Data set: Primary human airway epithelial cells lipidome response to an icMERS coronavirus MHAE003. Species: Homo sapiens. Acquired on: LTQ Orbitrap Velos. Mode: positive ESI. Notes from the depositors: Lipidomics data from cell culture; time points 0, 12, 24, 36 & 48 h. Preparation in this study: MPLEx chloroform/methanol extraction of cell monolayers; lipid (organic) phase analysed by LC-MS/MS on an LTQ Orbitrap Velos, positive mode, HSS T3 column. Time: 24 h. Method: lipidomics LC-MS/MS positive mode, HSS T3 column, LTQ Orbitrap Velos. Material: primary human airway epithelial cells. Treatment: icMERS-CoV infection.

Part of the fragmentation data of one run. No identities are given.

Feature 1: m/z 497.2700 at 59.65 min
383.3259:1 384.3119:4 439.4899:17 440.4069:100 441.3120:22 441.9474:2

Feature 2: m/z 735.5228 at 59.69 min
125.0006:5 129.1303:4 144.8741:4 184.0730:60 185.0766:8 186.0759:4 266.2839:83 292.2998:100 382.2675:4 465.3269:4 495.2635:12 496.2665:5 536.2283:5 551.3240:15 552.3334:7 608.3937:6 664.3670:4 715.3182:4

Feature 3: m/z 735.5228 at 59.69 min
185.2345:3 370.6753:1 532.7662:1 575.7889:2 595.9253:3 607.6416:2 608.6133:2 663.0844:5 663.7394:74 664.7042:100 665.6470:5 666.8209:1 675.9603:2 676.9705:3 693.8671:5 718.1420:1 718.8345:3 719.7678:2

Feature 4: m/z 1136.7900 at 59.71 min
298.7490:27 444.7581:31 489.5305:23 494.4636:34 626.2200:70 632.6662:50 649.9938:38 660.0508:91 698.7743:39 742.7166:60 892.4951:85 905.1740:100 1006.8590:34 1025.0760:42 1042.5381:46 1081.1835:63 1119.3934:38 1125.7217:27

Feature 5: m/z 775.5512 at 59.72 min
96.0810:3 113.1076:4 135.1181:2 184.0731:100 185.0767:24 186.0772:7 208.0661:2 208.8717:2 212.9727:2 386.2191:2 480.5047:2 551.3123:3 552.3323:3 605.5371:2 607.3909:5 607.5190:2 633.5525:2 634.5764:13

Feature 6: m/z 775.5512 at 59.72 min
184.1175:15 185.0546:5 186.2059:2 436.4886:1 606.8271:6 632.7918:20 633.8045:27 634.8096:100 635.6115:1 651.8464:1 663.8279:1 731.7791:1 757.0974:2 758.0400:2

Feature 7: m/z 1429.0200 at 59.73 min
510.2701:28 773.9509:22 833.8914:29 854.1218:33 865.8073:21 895.0245:55 924.6038:20 978.4717:18 993.4326:32 1106.1066:23 1136.1451:23 1227.6533:18 1233.2869:48 1247.3064:25 1327.6628:20 1340.3740:19 1372.8000:100 1394.3795:48

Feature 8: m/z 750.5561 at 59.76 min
260.0958:2 312.9846:3 364.3111:2 390.4653:10 477.1894:2 484.3661:3 511.9401:2 541.0182:2 577.7196:3 607.8452:26 608.8702:26 609.8500:100 614.6874:2 617.2855:3 626.7721:8 663.7791:43 704.2025:3 707.8016:28

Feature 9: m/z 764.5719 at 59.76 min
184.1405:52 185.1410:21 498.7201:8 572.7269:16 579.8303:17 584.7620:58 602.8654:11 608.5491:8 609.7279:16 623.6662:11 663.7999:62 664.8036:38 665.7413:100 666.3607:7 705.7715:11 706.7944:14 745.8724:10 746.9767:16

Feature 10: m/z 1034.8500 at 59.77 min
311.7528:41 320.2979:37 359.4262:38 430.3007:46 432.4920:70 445.6634:33 461.4641:31 523.4408:33 566.9084:100 617.9965:36 710.9890:43 721.7842:32 785.0764:43 807.0593:39 923.0667:60 999.2169:77 1010.3800:43 1016.9226:60

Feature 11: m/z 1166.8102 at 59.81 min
562.3925:20 604.6432:18 655.7330:9 662.4045:9 680.8737:100 756.9412:9 798.6101:9 843.0739:12 936.1642:18 981.1691:16 1005.0718:29 1022.1963:11 1027.0692:10 1078.3923:16 1091.1672:42 1131.0059:30 1149.1990:11 1158.7598:9

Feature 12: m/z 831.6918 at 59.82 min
184.1288:100 647.0051:1 690.9204:1 773.9460:3 813.9702:16

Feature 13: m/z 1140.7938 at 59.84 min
353.3458:25 370.4254:17 538.4826:16 587.2948:48 636.8890:44 655.0029:100 701.6913:15 718.9032:17 802.8245:22 829.0770:28 849.9097:48 938.7841:14 959.7848:19 979.0509:60 987.0642:17 1052.9116:48 1109.2208:21 1124.3956:20

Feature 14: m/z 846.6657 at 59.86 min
184.1683:5 590.9039:2 591.8662:3 658.9355:2 659.9193:10 660.8633:14 661.8879:100 662.8398:2 663.8120:1 694.1340:1 705.8312:3 784.0955:1 787.0205:1 788.8365:15 828.8785:10 830.0344:2

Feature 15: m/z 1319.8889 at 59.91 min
416.8306:34 612.8363:61 631.0428:35 666.5217:39 705.2384:41 734.8555:37 737.0052:84 770.9802:38 793.0979:88 877.9653:34 885.6968:34 982.2954:30 1000.4047:40 1016.2971:32 1027.1600:35 1028.1592:77 1118.2059:46 1288.7325:100

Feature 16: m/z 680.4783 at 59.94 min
184.1729:1 479.8041:1 548.7805:1 568.5395:1 606.6736:2 607.7111:1 622.7313:2 623.6666:4 624.5642:17 625.6740:1 626.7827:1 638.2168:1 644.8768:4 645.9719:3 662.8427:100 663.7250:35 665.1082:3

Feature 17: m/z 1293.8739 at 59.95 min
343.9539:33 440.3125:39 446.8832:37 860.6670:26 861.8661:22 902.5623:22 914.0197:44 1047.5349:26 1060.8710:25 1091.2236:33 1147.8815:26 1153.4009:42 1183.4541:35 1203.1472:67 1269.1776:100 1273.3204:23 1276.3329:31 1284.5085:24

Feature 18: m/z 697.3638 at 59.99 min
322.3954:3 340.1979:28 566.9334:3 678.2999:2 679.0662:8 680.4127:100

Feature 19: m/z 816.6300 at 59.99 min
184.1804:100 185.1390:28 186.1601:7 186.8477:2 505.6561:1 550.7411:1 631.8832:16

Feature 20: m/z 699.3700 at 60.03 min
182.0095:1 340.1523:9 341.2859:6 342.1013:12 419.5073:1 568.9132:5 638.9829:1 642.6766:1 680.4260:4 681.1892:5 682.2811:100 682.9587:1

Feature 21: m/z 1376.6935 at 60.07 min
388.3390:37 628.0233:51 759.6713:51 781.3566:55 801.2684:62 843.8762:60 844.7788:56 921.2047:100 944.1779:53 1011.9957:54 1174.1952:83 1184.4703:80 1248.5135:39 1254.4247:64 1316.1420:59 1317.3315:84 1335.2137:56 1373.3636:46

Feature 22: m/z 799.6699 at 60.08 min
184.1241:100 185.0562:22 185.9003:1 615.9500:1 631.9615:1 658.9144:2 659.8246:14 782.0587:1 782.9973:32

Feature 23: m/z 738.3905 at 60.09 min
370.6890:4 426.1089:4 482.7268:5 575.8291:7 597.8049:5 613.8364:5 663.7800:22 677.9841:6 679.5385:5 680.7971:7 681.9524:4 682.7473:4 694.1552:5 695.7458:100 696.7440:8 704.9438:4 719.9677:7 720.9728:18

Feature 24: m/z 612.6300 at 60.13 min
422.6678:6 436.6714:6 440.7446:8 450.7118:6 454.6788:8 464.7946:5 468.6717:20 478.7476:5 480.7475:4 482.7130:22 496.7114:16 510.7243:18 524.7626:18 538.8003:11 556.5933:9 576.8573:5 594.8437:100 595.7339:6

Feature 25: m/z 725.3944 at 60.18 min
364.4258:100 365.3375:4 388.3840:4 390.4201:35 391.4360:3 585.9078:4 594.8733:3 608.9559:5 627.8020:4 651.8882:4 669.7029:31 670.8132:12 672.0913:3 681.8699:4 682.8080:9 690.9139:4 707.9164:16 708.8896:30

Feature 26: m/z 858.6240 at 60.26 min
184.0514:4 196.2100:47 197.0877:2 246.1611:42 590.2856:2 602.6094:2 603.7516:3 673.8101:100 675.1288:2 717.8704:3 745.8925:3 747.0696:2 798.9575:2 800.9797:2 823.2856:2 827.2039:2 840.0931:5 840.9392:14

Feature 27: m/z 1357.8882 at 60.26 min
569.8589:11 596.8279:9 668.8995:17 679.9614:10 747.1489:24 761.9939:10 773.1021:8 775.0327:11 788.4628:32 789.1074:43 790.0083:100 790.9283:46 830.7604:18 993.1769:22 1067.2184:12 1301.5973:8 1322.4685:14 1340.6533:26

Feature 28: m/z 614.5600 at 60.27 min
409.6645:6 455.6544:6 469.7127:10 483.7745:9 497.7457:12 498.6877:5 502.5823:9 511.7914:12 525.7964:12 526.8041:5 539.8636:12 540.8543:5 553.7789:6 557.6346:15 558.6440:100 559.4872:5 595.8386:83 596.8555:53

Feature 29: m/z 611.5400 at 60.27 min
282.2909:8 313.3721:34 314.3893:36 337.3761:15 338.3737:28 339.4102:22 340.3740:20 355.1799:52 356.1949:74 357.2380:23 372.3436:7 480.6789:22 555.5303:100 556.2696:9 576.6489:79 592.7950:39 593.8405:78 594.7245:58

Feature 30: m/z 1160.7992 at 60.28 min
599.6144:37 600.5378:49 605.8060:19 640.9411:16 656.7531:12 674.9276:14 790.8721:26 837.2522:42 936.1475:30 999.0415:100 1000.0524:12 1022.2368:17 1049.2588:23 1088.2614:24 1101.4932:17 1132.4376:17 1142.9830:46 1144.0675:12
